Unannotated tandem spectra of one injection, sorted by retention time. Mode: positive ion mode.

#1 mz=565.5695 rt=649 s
565.5695:30 563.4193:6 563.3738:8 541.9131:7 423.8651:6 328.3394:17 327.3373:22 311.3121:14 311.2791:7 310.3101:94 309.3254:22 304.1894:9 301.2152:8 300.3075:18 299.3061:32 289.1983:8 288.1947:27 287.1819:7 286.1802:38 284.2882:6 284.1587:6 283.2844:32 282.2784:100 281.2949:27 265.2715:11 264.2681:36 211.0893:6 111.0817:5

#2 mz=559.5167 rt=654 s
559.5181:100 557.4052:3 519.2621:4 497.9215:2 450.0945:2 441.3119:2 397.1852:2 325.1509:2 296.1562:3 268.1211:2 262.1634:2 195.0988:2 183.0647:3 159.0635:2 157.0870:4 138.0646:2 137.0953:3 137.0547:3 123.0384:2 121.0631:4 95.0884:3

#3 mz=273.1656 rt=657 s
273.1651:100 271.1454:4 232.0628:8 214.0836:5 202.0873:5 189.0776:10 175.0611:28 160.0797:6 144.9920:5 137.0934:6 124.0744:5

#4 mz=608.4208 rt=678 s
608.4214:100 561.9241:3 547.8986:3 546.9039:2 545.9148:7 544.9111:10 543.9070:12 530.9004:2 529.8948:10 529.7887:2 528.8923:3 527.8983:12 526.8952:23 525.8954:36 466.8831:3 410.3253:2 359.1660:2 355.9274:4 340.9393:4 318.9172:3 313.9137:2 300.9071:6 277.2065:2 237.1102:2 233.1442:2 201.1084:3 123.0432:4 91.0547:2

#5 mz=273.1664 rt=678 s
273.1667:100 232.0621:8 208.0956:4 202.0471:4 188.0695:8 174.0486:5 160.1260:5 148.0852:5

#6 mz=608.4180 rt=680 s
608.4196:100 606.4109:2 591.4946:3 566.8822:2 561.9075:3 547.9044:3 545.9221:2 544.9047:3 543.9044:7 530.9022:3 529.8906:4 527.8876:10 526.8983:16 525.8932:22 523.9045:3 441.8743:3 415.3720:2 355.9325:4 351.2227:2 311.9198:3 309.9346:2 309.1654:2 305.1336:2 300.9120:2 225.0752:2 221.0835:3 209.1097:2 97.0649:2

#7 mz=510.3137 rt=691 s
510.3139:100 508.4577:11 399.1982:6 396.1696:4 394.1639:4 391.2527:4 364.2475:4 336.1100:4 305.2477:4 295.1494:6 281.1367:4 272.1664:7 266.1844:4 250.1805:5 249.1696:10 248.1643:78 245.0647:4 233.1154:4 219.1752:4 194.0867:4 156.0640:4 136.0387:61 133.9889:4 133.0843:6 132.0799:65 117.0563:5 108.0822:6 102.0730:4

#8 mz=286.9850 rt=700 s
285.1981:11 270.1901:16 210.0821:24 199.1351:12 187.0598:22 186.0524:66 184.1053:13 176.0676:23 175.0610:100 174.0578:34 100.0456:12

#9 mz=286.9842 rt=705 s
214.0862:9 200.1025:10 195.0923:9 188.0698:18 187.0553:13 186.0536:26 179.1066:8 176.0694:17 175.0605:100 166.0608:10 159.0695:9 148.0719:15 146.0614:9 143.0725:9 117.0533:9 95.0484:8

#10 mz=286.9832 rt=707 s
285.1325:22 240.2314:35 229.1042:11 215.1221:12 202.0855:15 200.0697:12 188.0700:38 187.0605:13 186.0536:58 175.0617:100 158.0666:11 148.0682:14 146.0559:16 123.0435:13

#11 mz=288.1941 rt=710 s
288.1971:100 286.1844:8 188.0710:10 176.0635:12 175.0633:45 159.0423:6 158.0610:5 147.0644:5

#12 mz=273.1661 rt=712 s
273.1665:100 250.0637:5 232.0599:46 230.2449:5 186.0890:7 175.0648:10 160.0702:6 144.9925:9 128.0569:6

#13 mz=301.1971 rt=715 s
301.1958:100 283.1514:5 255.1524:6 240.2315:8 159.1171:4 157.0821:8 117.0753:4 107.0891:5

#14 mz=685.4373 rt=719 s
685.4363:100 683.4346:7 571.5863:4 503.1590:4 496.2578:5 401.1798:5 363.2715:6 357.1520:5 349.1904:5 311.1489:6 251.0849:4 161.0892:7 123.0403:4

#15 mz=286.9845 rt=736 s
268.1703:16 244.1732:18 240.2262:15 200.0716:16 188.0696:15 187.0648:16 186.0501:56 176.0623:30 175.0616:100 164.0786:17 147.0086:21 120.0430:17

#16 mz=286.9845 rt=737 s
285.3338:18 285.1723:23 270.2241:16 244.1735:15 240.2241:16 201.0816:14 189.0765:23 188.0683:37 187.0543:34 186.0537:61 179.1029:14 175.0620:100 160.0405:18 120.0445:14 69.0323:16

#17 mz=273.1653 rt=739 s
273.1666:100 255.2477:4 232.0606:37 175.0655:5 160.0738:5 159.0674:9 148.0872:4 144.9913:7 132.9882:6 126.0867:5 104.9916:5

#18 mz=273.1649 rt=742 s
273.1668:100 232.0603:20 213.1125:7 190.1171:6 144.9920:5 125.0810:6 123.0801:7 97.1009:6

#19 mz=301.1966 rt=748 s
301.1964:100 256.1587:5 255.1586:8 240.2290:8 201.0746:4 159.1178:8 146.0574:6 117.0707:10 97.0651:4

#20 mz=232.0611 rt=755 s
232.0617:100 204.1261:3 189.1107:2 160.0074:4 158.9814:5 150.0784:4 149.0726:8 144.9927:39 131.0557:2 130.0642:2 128.1077:15 121.0877:3 110.0591:3 104.0072:3 100.0738:4 82.9416:3

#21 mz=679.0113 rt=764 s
515.0034:2 434.0064:2 433.0036:11 350.9993:5 270.0002:6 268.9958:100 228.9826:2 187.9970:3 186.9935:48 104.9909:14

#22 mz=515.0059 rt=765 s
269.9998:2 268.9965:41 187.9973:5 186.9934:100 104.9912:58

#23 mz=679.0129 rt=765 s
515.0078:2 434.0046:2 433.0029:12 350.9986:5 270.0003:7 268.9963:100 228.9839:2 210.0491:3 187.9991:3 186.9933:48 104.9916:9

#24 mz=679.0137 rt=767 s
433.0040:13 351.0005:6 270.0005:7 268.9966:100 187.9997:3 186.9931:46 104.9917:10

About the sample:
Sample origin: Pseudomonas aeruginosa
Instrument: impact
Study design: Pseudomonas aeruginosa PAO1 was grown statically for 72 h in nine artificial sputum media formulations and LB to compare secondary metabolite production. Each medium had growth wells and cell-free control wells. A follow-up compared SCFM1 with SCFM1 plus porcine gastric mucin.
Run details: time: 72 h; medium: SDSU artificial sputum medium; strain: PAO1; porcine gastric mucin % w/v: 2; setting: static 24-well plate, 37 C
Dataset: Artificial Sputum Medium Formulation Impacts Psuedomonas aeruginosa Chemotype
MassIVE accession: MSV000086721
